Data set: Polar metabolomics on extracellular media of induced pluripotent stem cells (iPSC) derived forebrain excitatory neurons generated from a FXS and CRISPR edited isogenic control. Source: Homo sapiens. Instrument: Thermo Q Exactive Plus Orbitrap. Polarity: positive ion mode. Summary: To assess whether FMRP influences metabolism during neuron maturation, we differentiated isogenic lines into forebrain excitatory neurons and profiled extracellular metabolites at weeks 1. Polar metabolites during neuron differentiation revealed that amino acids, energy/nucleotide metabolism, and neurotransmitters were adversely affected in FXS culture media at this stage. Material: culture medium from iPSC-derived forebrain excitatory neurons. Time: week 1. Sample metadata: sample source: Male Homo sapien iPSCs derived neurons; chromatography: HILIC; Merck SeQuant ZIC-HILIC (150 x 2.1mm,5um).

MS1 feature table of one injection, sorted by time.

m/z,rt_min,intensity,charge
110.067,9.52,6.4e4,-
427.192,9.52,4.7e4,-
457.043,9.52,3.0e4,-
198.025,9.55,1.2e5,-
140.002,9.55,4.7e4,-
124.025,9.55,3.8e4,-
109.040,9.55,3.1e4,-
185.165,9.55,3.0e4,-
214.077,9.55,2.5e4,-
156.097,9.57,6.5e4,-
450.101,9.57,5.6e4,-
413.060,9.57,5.0e4,-
187.108,9.57,3.8e4,-
179.118,9.57,3.3e4,-
171.138,9.57,3.2e4,-
199.108,9.57,2.8e4,-
198.124,9.57,2.8e4,-
228.123,9.57,2.7e4,-
167.093,9.57,2.3e4,-
291.155,9.60,3.7e5,1
331.147,9.60,2.4e5,1
319.133,9.60,1.1e5,-
217.019,9.60,5.2e4,-
456.042,9.60,4.6e4,-
83.086,9.60,4.2e4,-
225.123,9.60,4.1e4,-
209.128,9.60,3.4e4,-
142.027,9.60,3.1e4,-
659.029,9.60,3.1e4,-
135.092,9.60,3.1e4,-
171.088,9.62,7.8e4,-
127.050,9.62,7.7e4,-
273.144,9.62,6.3e4,-
150.091,9.62,3.8e4,-
176.092,9.62,3.6e4,-
190.071,9.62,3.5e4,-
217.154,9.62,3.3e4,-
137.107,9.62,3.3e4,-
160.097,9.62,2.9e4,-
95.086,9.62,2.7e4,-
120.066,9.64,4.4e5,-
165.051,9.64,8.1e4,-
217.032,9.64,6.4e4,-
643.051,9.64,5.2e4,-
261.121,9.64,3.8e4,-
140.986,9.64,3.7e4,-
237.164,9.64,3.6e4,-
156.089,9.64,3.5e4,-
152.107,9.64,3.4e4,-
171.077,9.64,3.3e4,-
208.170,9.64,2.4e4,-
134.071,9.67,1.7e5,-
148.087,9.67,9.4e4,-
118.083,9.67,7.9e4,-
110.068,9.67,5.8e4,-
122.060,9.67,5.4e4,-
163.075,9.67,4.0e4,-
115.050,9.67,3.6e4,-
168.102,9.67,3.3e4,-
149.060,9.67,2.9e4,-
134.081,9.67,2.8e4,-
111.092,9.69,4.3e5,-
411.062,9.69,4.2e5,1
433.044,9.69,3.5e5,1
449.021,9.69,2.3e5,-
156.071,9.69,2.0e5,-
96.045,9.69,1.3e5,-
166.098,9.69,1.0e5,-
295.150,9.69,7.3e4,-
671.063,9.69,6.6e4,-
110.068,9.69,6.2e4,-
254.988,9.69,5.9e4,-
164.082,9.69,5.5e4,-
155.045,9.69,4.6e4,-
294.118,9.69,3.5e4,-
220.108,9.69,3.5e4,-
203.184,9.69,2.8e4,-
427.039,9.72,4.3e5,1
190.098,9.72,2.1e5,-
156.071,9.72,1.4e5,-
332.109,9.72,1.4e5,-
156.057,9.72,5.5e4,-
859.076,9.72,5.2e4,-
881.067,9.72,4.5e4,-
865.089,9.72,4.3e4,-
179.030,9.72,4.2e4,-
213.123,9.72,3.8e4,-
184.060,9.72,3.8e4,-
627.086,9.72,3.7e4,-
232.140,9.72,3.5e4,-
246.134,9.72,3.5e4,-
279.101,9.72,3.4e4,-
199.986,9.72,3.4e4,-
208.108,9.72,3.2e4,-
240.108,9.72,2.9e4,-
649.069,9.74,1.5e5,1
111.069,9.74,1.1e5,-
97.040,9.74,1.1e5,-
351.041,9.74,9.6e4,-
300.119,9.74,5.0e4,-
